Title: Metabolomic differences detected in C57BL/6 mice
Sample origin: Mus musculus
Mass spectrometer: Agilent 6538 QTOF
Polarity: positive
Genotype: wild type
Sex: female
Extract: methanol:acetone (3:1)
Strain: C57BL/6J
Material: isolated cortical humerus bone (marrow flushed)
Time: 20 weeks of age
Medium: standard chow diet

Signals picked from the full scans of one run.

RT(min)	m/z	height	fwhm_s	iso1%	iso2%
4.09	513.893	3.7e3	11	-	-
4.09	870.964	3.7e3	8	-	-
4.09	861.037	3.6e3	7	-	-
4.09	279.067	3.6e3	7	-	-
4.09	698.073	3.6e3	7	-	-
4.09	968.850	3.5e3	7	-	-
4.09	849.867	3.4e3	10	-	-
4.09	930.898	3.4e3	7	-	-
4.09	883.022	3.4e3	5	-	-
4.09	414.004	3.4e3	7	-	-
4.09	437.983	3.0e3	7	-	-
4.09	595.043	2.9e3	7	-	-
4.09	551.077	2.9e3	8	-	-
4.09	1061.917	2.8e3	8	-	-
4.09	856.982	2.8e3	5	-	-
4.09	779.118	2.7e3	5	-	-
4.09	823.085	2.2e3	5	-	-
4.09	1039.936	2.2e3	7	-	-
4.09	1026.810	2.1e3	8	-	-
4.09	1017.957	2.1e3	5	-	-
4.09	720.057	2.0e3	7	-	-
4.09	845.067	2.0e3	5	-	-
4.09	413.205	1.9e3	5	-	-
4.09	1001.982	1.9e3	7	-	-
4.09	962.958	1.8e3	8	-	-
4.09	523.931	1.8e3	12	-	-
4.09	1170.954	1.8e3	5	-	-
4.09	475.935	1.7e3	7	-	-
4.11	334.949	1.1e4	25	-	-
4.11	936.902	8.8e3	8	26	54
4.11	511.893	8.4e3	11	-	-
4.11	301.049	7.7e3	11	-	-
4.11	805.885	7.0e3	8	27	54
4.11	604.959	6.9e3	8	-	-
4.11	952.884	6.3e3	8	28	61
4.11	751.955	6.0e3	8	-	-
4.11	876.969	6.0e3	8	-	-
4.11	729.974	6.0e3	8	-	-
4.11	310.971	5.9e3	10	-	-
4.11	914.921	5.6e3	8	-	-
4.11	795.051	5.5e3	5	-	-
4.11	833.002	5.5e3	8	-	-
4.11	898.951	5.4e3	8	32	41
4.11	620.931	5.0e3	8	-	-
4.11	767.927	5.0e3	8	-	-
4.11	686.015	4.6e3	8	-	-
4.11	892.942	4.6e3	7	-	-
4.11	811.027	4.6e3	7	-	-
4.11	817.030	4.4e3	8	-	-
4.11	994.867	4.4e3	10	-	-
4.11	1083.900	4.1e3	8	-	-
4.11	459.964	4.1e3	11	-	-
4.11	128.014	3.9e3	11	-	-
4.11	996.860	3.7e3	10	-	-
4.11	318.977	3.6e3	14	-	-
4.11	736.028	3.4e3	11	-	-
4.11	525.038	3.2e3	5	-	-
4.11	1099.874	3.1e3	8	-	-
4.11	745.950	3.0e3	8	-	-
4.11	916.920	2.8e3	8	-	-
4.11	1067.923	2.8e3	7	-	-
4.11	573.057	2.7e3	8	-	-
4.11	716.851	2.7e3	15	-	-
4.11	165.971	2.7e3	8	-	-
4.11	723.963	2.6e3	7	-	-
4.11	821.858	2.6e3	7	-	-
4.11	760.831	2.5e3	22	-	-
4.11	848.978	2.5e3	7	-	-
4.11	422.003	2.4e3	7	-	-
4.11	1246.868	2.2e3	7	-	-
4.11	970.849	2.1e3	14	-	-
4.11	595.858	2.1e3	22	-	-
4.11	1085.899	2.0e3	7	-	-
4.11	769.924	2.0e3	7	-	-
4.11	668.925	2.0e3	12	-	-
4.11	451.958	2.0e3	8	-	-
4.11	774.805	2.0e3	18	-	-
4.11	783.902	2.0e3	7	-	-
4.11	244.089	1.8e3	18	-	-
4.11	1054.822	1.8e3	10	-	-
4.11	1224.889	1.8e3	5	-	-
4.11	648.972	1.7e3	15	-	-
4.11	231.164	1.4e3	14	-	-
4.13	137.106	9.5e3	11	-	-
4.13	702.868	4.4e3	11	-	-
4.13	333.950	4.4e3	11	-	-
4.13	660.890	4.4e3	11	-	-
4.13	847.868	4.2e3	11	-	-
4.13	1010.829	4.1e3	8	32	76
4.13	831.899	3.2e3	7	-	-
4.13	251.032	3.2e3	7	-	-
4.13	863.843	3.2e3	10	-	-
4.13	521.935	3.2e3	11	-	-
4.13	674.865	3.1e3	8	-	-
4.13	718.845	2.7e3	23	-	-
4.13	571.851	2.6e3	26	-	-
4.13	612.966	2.6e3	8	-	-
4.13	1028.807	2.3e3	23	-	-
4.13	980.889	2.3e3	8	-	-
4.13	923.798	2.3e3	19	-	-
